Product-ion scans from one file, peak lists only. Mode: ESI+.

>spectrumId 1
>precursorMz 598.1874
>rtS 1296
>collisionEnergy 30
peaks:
- 270.1402,34
- 422.1547,999

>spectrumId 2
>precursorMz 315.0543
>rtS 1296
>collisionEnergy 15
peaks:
- 187.1118,258
- 216.0447,68
- 232.8904,68
- 232.9285,38
- 233.8880,86
- 250.9012,189
- 251.8986,223
- 261.2213,35
- 268.9116,59
- 268.9842,53
- 269.1901,92
- 269.9093,110
- 279.2319,189
- 287.0587,42
- 296.9501,50
- 297.1849,72
- 305.0697,189
- 315.0540,999

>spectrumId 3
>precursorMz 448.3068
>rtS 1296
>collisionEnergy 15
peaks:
- 221.1902,67
- 256.2147,111
- 309.2580,122
- 310.2617,81
- 311.2656,267
- 320.2090,229
- 321.2485,33
- 339.2594,118
- 355.2639,86
- 356.2681,103
- 357.2706,614
- 374.2777,104
- 375.2808,537
- 409.1898,50
- 414.2922,120
- 432.2625,76
- 432.3024,999

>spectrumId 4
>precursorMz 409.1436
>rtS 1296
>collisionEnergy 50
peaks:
- 56.9649,535
- 70.9805,66
- 84.0809,169
- 88.9910,96
- 156.0331,925
- 174.0437,999
- 185.0961,55
- 192.0544,66
- 197.0596,92
- 231.0690,56
- 241.0534,291
- 243.0690,250
- 257.0483,85
- 259.0640,554
- 261.0797,467
- 277.0745,70
- 279.0907,79
- 305.0698,47

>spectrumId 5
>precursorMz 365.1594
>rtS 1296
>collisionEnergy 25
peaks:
- 85.0268,28
- 141.0169,63
- 161.1313,999
- 162.1346,65
- 265.1468,38
- 283.1575,176
- 301.1681,164
- 365.1572,44

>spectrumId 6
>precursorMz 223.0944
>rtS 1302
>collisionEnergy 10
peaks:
- 113.9630,35
- 140.9604,22
- 141.9574,37
- 159.9677,34
- 181.0843,999
- 200.9706,32

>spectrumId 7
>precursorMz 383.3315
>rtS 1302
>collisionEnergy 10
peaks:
- 70.8982,13
- 154.9364,14
- 157.0090,13
- 178.2149,23
- 219.1728,12
- 273.7939,10
- 280.2784,8
- 301.1686,15
- 312.3124,12
- 342.1597,74
- 343.1563,45
- 343.1786,19
- 361.1693,25
- 365.3220,16
- 367.7301,15
- 383.3314,999

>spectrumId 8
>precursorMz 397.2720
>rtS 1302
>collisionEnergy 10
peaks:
- 88.9224,6
- 114.8831,6
- 129.8583,6
- 197.2370,5
- 215.9232,7
- 257.9099,6
- 271.1545,10
- 299.2724,5
- 356.0931,6
- 356.1176,6
- 357.0579,6
- 379.1534,8
- 379.2139,9
- 379.2460,7
- 397.2718,999

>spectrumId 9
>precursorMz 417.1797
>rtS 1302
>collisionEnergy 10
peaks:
- 67.0830,14
- 73.9806,13
- 122.9568,14
- 133.8657,8
- 147.0888,10
- 147.9732,9
- 207.8425,17
- 238.7753,14
- 245.0804,13
- 287.0652,51
- 311.9868,11
- 315.8912,15
- 376.8701,15
- 399.1693,330
- 417.1793,999

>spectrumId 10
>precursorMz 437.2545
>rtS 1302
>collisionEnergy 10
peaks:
- 76.0248,276
- 94.9511,238
- 107.1131,273
- 158.9364,243
- 191.7791,244
- 196.8738,308
- 239.9044,324
- 277.3362,257
- 283.0597,289
- 288.9230,367
- 372.0326,147
- 414.1271,469
- 414.2430,315
- 419.2437,999

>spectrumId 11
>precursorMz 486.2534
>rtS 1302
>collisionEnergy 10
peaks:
- 77.9642,12
- 77.9887,21
- 88.9957,17
- 90.9698,13
- 155.9389,12
- 183.8956,18
- 196.0893,17
- 205.2266,16
- 225.2828,18
- 257.2275,19
- 278.9885,17
- 321.1763,16
- 338.0966,16
- 358.7674,15
- 444.9142,22
- 462.8581,21
- 463.2001,26
- 486.2538,999

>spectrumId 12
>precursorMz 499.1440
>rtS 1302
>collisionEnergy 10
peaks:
- 51.9208,7
- 62.9517,7
- 87.9057,10
- 215.0379,14
- 229.2620,13
- 291.2393,14
- 323.2582,17
- 326.0795,13
- 434.8997,17
- 434.9897,14
- 481.3414,16
- 485.5773,13
- 499.1436,999

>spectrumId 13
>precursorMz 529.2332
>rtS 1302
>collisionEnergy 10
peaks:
- 74.9876,10
- 130.0334,11
- 159.0915,14
- 198.2290,15
- 224.8815,10
- 263.0190,16
- 350.0075,18
- 353.2010,19
- 417.0257,11
- 479.9147,14
- 518.6656,16
- 529.2338,999

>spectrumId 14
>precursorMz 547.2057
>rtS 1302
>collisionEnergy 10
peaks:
- 52.0175,33
- 56.0746,69
- 134.0098,36
- 134.0488,63
- 161.0021,44
- 192.8868,65
- 223.9126,69
- 248.1078,59
- 333.1128,64
- 360.1471,53
- 384.1532,56
- 440.0763,63
- 547.2065,999

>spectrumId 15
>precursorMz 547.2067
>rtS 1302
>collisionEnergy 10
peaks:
- 106.9669,39
- 163.1670,37
- 178.2268,68
- 241.8496,37
- 302.1978,44
- 306.0678,37
- 340.9001,34
- 371.1732,70
- 466.5549,38
- 468.8404,41
- 540.1798,32
- 547.2058,999

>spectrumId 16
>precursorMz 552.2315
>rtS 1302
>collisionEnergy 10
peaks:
- 114.0857,28
- 191.2432,32
- 240.0504,18
- 454.2657,39
- 461.9205,32
- 472.2715,34
- 511.2065,91
- 529.2149,189
- 552.2316,999

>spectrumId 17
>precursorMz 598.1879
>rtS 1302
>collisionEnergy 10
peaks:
- 51.0576,13
- 52.0380,15
- 143.1096,12
- 180.1548,22
- 207.8775,22
- 320.2215,26
- 324.4015,20
- 422.1557,108
- 452.0867,23
- 476.5727,23
- 518.3220,23
- 557.5624,20
- 598.1875,999

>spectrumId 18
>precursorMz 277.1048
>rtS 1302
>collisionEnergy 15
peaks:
- 80.9479,35
- 135.1167,24
- 149.1320,26
- 194.9666,27
- 212.9465,24
- 212.9777,149
- 221.1534,23
- 230.8806,28
- 231.1743,78
- 233.0696,65
- 235.9936,69
- 248.9389,25
- 254.0002,37
- 255.3177,23
- 259.1331,40
- 259.1696,74
- 259.2050,42
- 277.1057,999

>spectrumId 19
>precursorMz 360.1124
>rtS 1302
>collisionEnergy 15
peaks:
- 130.0498,44
- 178.2273,51
- 185.0966,107
- 319.0481,96
- 319.0851,196
- 319.1216,45
- 319.1956,82
- 319.2139,24
- 332.1072,38
- 337.0962,999
- 337.1333,57
- 337.1702,24
- 337.2047,32
- 337.2236,39
- 342.0912,25
- 342.2134,46
- 350.1173,67
- 355.1070,245

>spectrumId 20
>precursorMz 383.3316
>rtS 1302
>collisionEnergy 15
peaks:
- 71.0387,19
- 74.9888,12
- 94.9230,20
- 123.8409,11
- 139.0670,20
- 178.2275,37
- 228.0632,21
- 232.9283,24
- 283.2426,36
- 336.8946,24
- 342.1010,29
- 342.1228,20
- 343.3510,21
- 347.2215,20
- 359.9111,42
- 383.3314,999

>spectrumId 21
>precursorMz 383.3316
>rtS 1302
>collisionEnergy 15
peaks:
- 139.0670,28
- 157.0078,25
- 178.2262,49
- 201.1643,22
- 215.1796,16
- 229.1961,15
- 255.2111,33
- 257.2277,16
- 301.1688,34
- 336.8950,25
- 340.1426,18
- 342.1590,34
- 343.1563,49
- 361.1507,28
- 361.1703,30
- 365.1429,20
- 365.3195,25
- 383.3315,999

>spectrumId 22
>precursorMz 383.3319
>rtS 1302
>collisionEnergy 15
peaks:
- 121.0070,15
- 135.1242,30
- 174.1196,26
- 215.2099,23
- 243.2114,27
- 245.1059,14
- 283.1204,34
- 299.1155,34
- 302.0327,24
- 319.8894,28
- 336.8958,88
- 340.1407,27
- 342.1234,58
- 342.1595,39
- 343.1566,75
- 358.1812,29
- 383.3316,999

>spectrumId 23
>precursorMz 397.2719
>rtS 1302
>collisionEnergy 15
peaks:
- 88.9215,7
- 163.1472,10
- 178.2268,32
- 187.0319,10
- 203.1795,18
- 271.1519,8
- 351.1577,10
- 357.0583,9
- 369.1935,8
- 397.2713,999

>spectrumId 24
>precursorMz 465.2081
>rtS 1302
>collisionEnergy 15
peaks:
- 97.0361,25
- 167.2104,25
- 169.9946,24
- 194.9873,24
- 204.0707,24
- 257.8162,26
- 264.1109,24
- 289.1768,114
- 289.2155,60
- 324.2318,23
- 336.1127,25
- 396.0612,26
- 420.9045,27
- 424.1501,29
- 437.2593,27
- 437.8479,27
- 454.6553,25
- 465.2080,999

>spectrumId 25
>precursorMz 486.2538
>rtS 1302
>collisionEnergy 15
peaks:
- 60.9261,16
- 89.0779,14
- 128.9073,17
- 213.9058,19
- 250.9969,17
- 257.2265,32
- 352.1862,23
- 378.0020,17
- 379.0701,19
- 385.2038,20
- 401.2027,19
- 408.9583,11
- 425.3030,22
- 431.9141,18
- 439.8439,67
- 463.2003,23
- 486.2540,999

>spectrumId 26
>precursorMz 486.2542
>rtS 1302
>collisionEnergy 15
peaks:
- 75.8954,44
- 124.0382,54
- 285.8983,48
- 288.9230,51
- 416.4949,54
- 439.8443,85
- 445.1905,59
- 463.1989,77
- 468.5222,54
- 486.2534,999

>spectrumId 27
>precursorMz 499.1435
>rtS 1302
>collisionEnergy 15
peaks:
- 119.1318,18
- 126.9719,10
- 268.8896,17
- 290.3642,14
- 291.9399,19
- 423.4114,22
- 434.8999,32
- 434.9887,20
- 435.9874,28
- 452.9111,34
- 453.9102,21
- 455.7849,15
- 476.2951,22
- 479.5800,18
- 499.1432,999

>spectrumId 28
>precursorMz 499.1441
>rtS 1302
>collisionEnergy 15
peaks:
- 58.8907,20
- 69.0403,13
- 70.0066,13
- 112.0957,23
- 182.9267,14
- 231.8709,22
- 257.8703,22
- 277.7449,16
- 305.0005,25
- 323.2207,37
- 323.2566,33
- 419.2533,31
- 434.8992,26
- 435.9900,30
- 460.0729,24
- 467.0646,23
- 480.2824,23
- 499.1438,999

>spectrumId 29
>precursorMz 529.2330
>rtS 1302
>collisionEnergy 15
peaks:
- 121.1096,12
- 261.7162,12
- 331.3119,11
- 353.1635,13
- 353.2002,192
- 354.1508,11
- 362.9700,12
- 371.1516,11
- 371.2112,40
- 399.0090,15
- 403.8910,11
- 413.1970,13
- 435.0262,13
- 486.1841,11
- 503.9561,13
- 509.2075,13
- 512.5626,11
- 529.2331,999

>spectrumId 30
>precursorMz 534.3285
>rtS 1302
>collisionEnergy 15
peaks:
- 58.0744,21
- 116.0814,18
- 116.9749,18
- 138.1340,20
- 140.1092,19
- 175.2231,13
- 258.0750,19
- 357.2787,27
- 358.2969,221
- 398.3014,24
- 436.0373,23
- 534.3281,999

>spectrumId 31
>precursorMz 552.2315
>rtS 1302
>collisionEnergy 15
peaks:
- 68.0318,48
- 102.8779,44
- 110.1400,40
- 178.2258,57
- 188.1614,47
- 321.1754,46
- 323.8246,44
- 338.0633,42
- 358.2830,135
- 409.2249,44
- 419.7429,38
- 438.8403,50
- 454.2638,175
- 472.2750,181
- 498.5875,53
- 529.2176,78
- 547.2877,40
- 552.2302,999

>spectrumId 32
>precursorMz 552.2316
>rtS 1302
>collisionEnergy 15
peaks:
- 54.0049,27
- 61.9994,28
- 71.8901,25
- 178.2263,42
- 184.1265,25
- 188.1843,24
- 195.1816,24
- 358.2838,46
- 404.9541,28
- 444.9901,28
- 449.5282,26
- 454.2643,207
- 472.2746,140
- 511.2028,24
- 521.2770,27
- 529.2166,48
- 529.3946,17
- 552.2301,999

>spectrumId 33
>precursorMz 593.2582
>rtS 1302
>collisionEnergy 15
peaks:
- 57.9980,47
- 137.1246,53
- 253.2725,49
- 262.0906,33
- 265.0070,44
- 279.2245,47
- 279.8907,49
- 374.8999,44
- 402.2207,55
- 409.8525,54
- 417.2904,62
- 438.2414,41
- 486.3696,53
- 501.0968,53
- 552.2310,999
- 570.2413,292
- 583.7166,41
- 593.2585,64

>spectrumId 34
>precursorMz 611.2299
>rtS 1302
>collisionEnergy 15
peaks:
- 57.9376,25
- 68.9693,28
- 120.9539,48
- 178.2257,66
- 289.2259,46
- 296.7461,54
- 344.3621,47
- 472.2358,999
- 486.7282,48
- 552.2336,77
- 570.2028,345
- 588.2169,120
- 600.1161,44
- 606.7921,48
- 611.2266,55

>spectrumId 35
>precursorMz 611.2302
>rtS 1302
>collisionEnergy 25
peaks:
- 99.9796,35
- 136.9978,36
- 249.1568,35
- 253.0961,35
- 267.8814,34
- 341.2870,34
- 356.0701,59
- 381.2445,51
- 426.2314,72
- 438.2697,36
- 454.2631,68
- 456.2066,75
- 461.4537,34
- 465.3930,37
- 472.2369,999
- 472.2767,65
- 490.2483,36
- 552.2308,82

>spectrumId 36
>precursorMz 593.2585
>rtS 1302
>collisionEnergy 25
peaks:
- 58.0009,64
- 89.0990,60
- 229.9649,98
- 252.1980,64
- 275.0660,91
- 285.0084,76
- 399.9726,98
- 454.2636,872
- 469.3445,68
- 472.2744,999
- 476.8548,62
- 490.2894,62
- 495.2252,62
- 525.1238,64
- 552.2309,998
- 570.2447,132
- 576.9864,59
- 593.2565,79

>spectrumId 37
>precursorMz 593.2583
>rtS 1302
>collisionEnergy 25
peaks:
- 76.9367,34
- 144.9189,58
- 195.1105,61
- 209.9715,56
- 260.7995,57
- 416.8099,63
- 454.2638,871
- 462.1368,55
- 472.2742,724
- 495.2228,74
- 495.2906,74
- 525.8254,59
- 545.7925,60
- 552.2306,999
- 570.2419,140

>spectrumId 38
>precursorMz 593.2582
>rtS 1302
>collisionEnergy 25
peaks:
- 120.8808,39
- 300.9590,61
- 340.1270,61
- 364.7148,61
- 408.3781,67
- 415.2831,78
- 417.2900,116
- 433.1826,66
- 454.2635,957
- 455.3412,67
- 461.1331,60
- 472.2742,655
- 492.4519,64
- 495.2194,81
- 552.2314,999
- 570.2412,102

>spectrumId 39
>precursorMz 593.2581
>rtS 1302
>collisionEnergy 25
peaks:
- 79.0532,49
- 87.9449,44
- 88.0943,47
- 125.8800,45
- 142.0649,49
- 185.0972,50
- 275.0668,92
- 292.0532,47
- 327.8429,53
- 417.2921,62
- 454.2637,999
- 472.2743,552
- 477.1943,48
- 490.2828,57
- 495.2220,71
- 531.8018,47
- 552.2313,866
- 570.2431,133

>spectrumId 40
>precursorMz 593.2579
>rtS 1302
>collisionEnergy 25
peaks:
- 67.0566,28
- 68.0813,51
- 73.0079,43
- 164.8778,47
- 238.2913,42
- 303.8926,45
- 325.7299,46
- 355.7198,48
- 417.2581,55
- 454.2635,999
- 472.2742,778
- 495.2223,84
- 495.2911,94
- 509.1333,47
- 552.2310,983
- 567.4462,48
- 570.2440,138
- 573.4669,41

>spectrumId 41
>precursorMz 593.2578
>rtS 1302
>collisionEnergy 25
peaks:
- 165.8275,30
- 229.9650,30
- 275.0708,22
- 280.6895,26
- 373.0490,27
- 382.6833,29
- 454.2639,800
- 472.2742,635
- 489.2308,30
- 495.2211,47
- 495.2909,51
- 552.2311,999
- 562.1317,29
- 570.2424,171
- 575.6191,29

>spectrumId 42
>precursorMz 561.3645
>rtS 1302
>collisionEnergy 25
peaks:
- 114.0656,999
- 385.1987,27
- 385.2338,21

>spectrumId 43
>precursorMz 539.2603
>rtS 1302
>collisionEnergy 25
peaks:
- 155.9464,28
- 164.9202,250
- 190.2262,34
- 237.0107,34
- 269.7368,30
- 273.8596,30
- 330.1833,30
- 334.6682,32
- 363.2499,213
- 363.2867,124
- 376.7399,34
- 423.3324,34
- 529.1824,32
- 529.7875,32
- 539.2581,999

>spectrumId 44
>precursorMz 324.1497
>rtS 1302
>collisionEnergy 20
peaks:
- 168.0341,32
- 178.2267,31
- 208.0659,29
- 259.8423,79
- 260.8402,28
- 265.0522,24
- 277.0960,29
- 277.8533,117
- 278.0995,269
- 278.8513,74
- 282.8585,29
- 283.0630,40
- 283.1212,171
- 300.8692,23
- 301.0598,21
- 301.1322,999
- 319.1429,512
- 324.1481,55

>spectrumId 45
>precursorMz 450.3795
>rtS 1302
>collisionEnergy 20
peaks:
- 71.9126,16
- 77.9275,14
- 101.0231,23
- 129.1305,15
- 227.2282,16
- 255.2107,19
- 256.2146,95
- 256.2637,35
- 257.0815,15
- 282.1829,17
- 291.0558,16
- 364.3611,17
- 393.0865,22
- 394.0892,38
- 418.6895,9
- 450.3792,999

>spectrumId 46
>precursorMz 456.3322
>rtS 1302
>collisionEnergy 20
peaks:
- 64.9630,37
- 70.8942,38
- 159.8514,31
- 178.2268,52
- 200.0218,36
- 270.7523,37
- 277.2158,45
- 297.9934,38
- 382.7924,38
- 395.7096,33
- 411.1688,36
- 415.1098,42
- 429.1081,40
- 433.1146,44
- 433.1495,30
- 438.1295,36
- 454.4759,32
- 456.3323,999

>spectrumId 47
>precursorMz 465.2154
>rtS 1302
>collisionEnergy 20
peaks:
- 150.8777,23
- 235.8610,28
- 260.7438,25
- 287.0097,22
- 289.1781,999
- 375.6863,23
- 392.1084,22
- 465.2097,53

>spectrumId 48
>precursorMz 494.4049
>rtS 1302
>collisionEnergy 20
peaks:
- 66.0705,10
- 113.8568,10
- 133.0860,11
- 138.0431,10
- 140.8695,10
- 177.1122,11
- 248.9714,9
- 284.9167,9
- 300.2884,12
- 319.2242,37
- 323.2177,11
- 379.0822,10
- 379.1618,13
- 391.8759,11
- 449.1472,11
- 454.0331,10
- 487.8128,10
- 494.4053,999

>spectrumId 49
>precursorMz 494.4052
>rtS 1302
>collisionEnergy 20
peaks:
- 60.9044,15
- 98.9342,15
- 133.0857,21
- 145.0788,13
- 178.2270,57
- 226.9665,13
- 252.0137,15
- 256.2641,17
- 265.1483,14
- 305.7875,13
- 309.7836,10
- 319.1902,15
- 319.2242,60
- 355.7394,15
- 359.8010,14
- 453.1445,18
- 453.1796,14
- 494.4053,999

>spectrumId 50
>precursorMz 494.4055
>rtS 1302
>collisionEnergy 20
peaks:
- 167.0855,57
- 178.2263,91
- 199.1232,45
- 229.0989,48
- 268.1861,45
- 270.1998,47
- 284.1556,55
- 285.1007,60
- 287.0657,81
- 303.1123,68
- 319.1894,52
- 319.2247,82
- 350.3827,50
- 435.1713,48
- 443.7435,45
- 452.9757,50
- 466.2544,63
- 494.4056,999

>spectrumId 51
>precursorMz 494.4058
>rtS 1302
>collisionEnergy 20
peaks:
- 73.9531,10
- 79.9099,10
- 83.9187,10
- 133.0864,19
- 134.1124,19
- 145.8747,21
- 152.1962,17
- 159.0583,18
- 211.1603,20
- 230.1204,18
- 235.0678,11
- 257.8707,18
- 286.0824,18
- 317.1748,19
- 318.1779,28
- 319.2249,106
- 460.0720,20
- 494.4059,999

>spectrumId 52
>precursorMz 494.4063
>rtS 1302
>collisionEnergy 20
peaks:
- 99.9053,10
- 133.0857,13
- 259.7568,11
- 280.7644,12
- 288.9211,13
- 291.2218,12
- 300.2886,17
- 319.1888,13
- 319.2249,36
- 344.3152,16
- 357.2977,12
- 378.1690,14
- 388.1105,14
- 421.7885,15
- 432.3650,13
- 474.5456,13
- 476.1825,46
- 494.4054,999

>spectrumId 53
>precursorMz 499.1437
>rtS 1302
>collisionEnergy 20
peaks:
- 88.0630,38
- 208.9434,41
- 259.3244,35
- 305.0705,91
- 308.1187,39
- 323.0807,77
- 353.0098,40
- 362.4393,43
- 382.7378,33
- 393.0149,41
- 421.9767,42
- 426.7667,36
- 434.9028,39
- 434.9887,49
- 435.9894,45
- 452.9151,46
- 476.2950,42
- 499.1440,999

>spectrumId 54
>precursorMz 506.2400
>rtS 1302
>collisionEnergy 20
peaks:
- 216.8174,60
- 231.0799,57
- 244.1533,64
- 282.0541,58
- 287.1804,60
- 305.1276,33
- 312.2597,60
- 359.0088,32
- 417.6917,61
- 445.1883,515
- 447.2049,223
- 447.2401,65
- 447.9015,58
- 465.2155,999
- 477.2831,51
- 483.2254,199
- 506.2455,74

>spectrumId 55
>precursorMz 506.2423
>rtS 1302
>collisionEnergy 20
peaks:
- 76.1103,43
- 78.9631,46
- 84.9162,43
- 119.9321,40
- 295.2268,45
- 321.0822,41
- 358.2918,43
- 367.9562,40
- 414.6621,29
- 425.9776,48
- 429.1930,52
- 441.6900,35
- 445.1882,591
- 447.2050,134
- 465.2151,999
- 465.2530,53
- 483.2268,358
- 506.2428,132

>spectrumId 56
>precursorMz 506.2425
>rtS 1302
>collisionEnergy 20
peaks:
- 103.8857,35
- 178.2138,88
- 214.1598,43
- 215.2729,43
- 220.9350,54
- 288.9224,80
- 313.2396,49
- 413.6881,43
- 424.4261,40
- 429.1920,86
- 438.0030,46
- 445.1894,514
- 447.2042,147
- 447.2419,67
- 465.2149,999
- 482.9250,37
- 483.2263,344
- 506.2412,94

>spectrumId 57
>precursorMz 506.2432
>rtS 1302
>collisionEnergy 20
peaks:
- 146.9695,32
- 242.2830,35
- 243.2363,34
- 263.7037,36
- 312.9029,33
- 324.8456,37
- 378.7732,36
- 405.1246,34
- 429.1942,59
- 445.1886,551
- 447.2047,128
- 447.2426,86
- 463.2041,32
- 465.2154,999
- 465.2523,95
- 468.0432,36
- 483.2257,267
- 506.2427,38

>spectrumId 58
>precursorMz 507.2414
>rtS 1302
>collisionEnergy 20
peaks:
- 87.1009,55
- 167.0854,57
- 168.9882,53
- 191.9103,50
- 331.1885,81
- 331.2245,78
- 377.8352,53
- 381.2891,51
- 421.2366,54
- 430.1924,72
- 446.1924,113
- 447.2028,53
- 447.2410,245
- 465.2533,308
- 466.2133,999
- 484.2243,426
- 487.6725,54
- 500.9423,52

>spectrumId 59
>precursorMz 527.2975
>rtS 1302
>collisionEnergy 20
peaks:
- 61.0397,151
- 133.0860,59
- 146.9958,51
- 163.9065,52
- 167.0845,57
- 211.8788,54
- 255.2111,281
- 273.2216,999
- 274.2245,112
- 279.7201,54
- 333.1505,119
- 351.2151,163
- 351.2505,87
- 351.2871,250
- 366.2025,53
- 431.2426,87
- 449.2547,82
- 459.8492,52

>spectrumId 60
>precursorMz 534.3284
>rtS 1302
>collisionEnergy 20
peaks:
- 58.0098,30
- 63.9858,28
- 77.9673,27
- 90.0883,25
- 180.0240,26
- 211.0543,28
- 264.1973,29
- 269.9544,28
- 299.2218,68
- 344.8759,42
- 358.2728,40
- 358.2966,863
- 362.8875,40
- 389.0382,25
- 402.1043,29
- 455.3205,23
- 471.7624,30
- 534.3286,999

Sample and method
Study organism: Homo sapiens
Title: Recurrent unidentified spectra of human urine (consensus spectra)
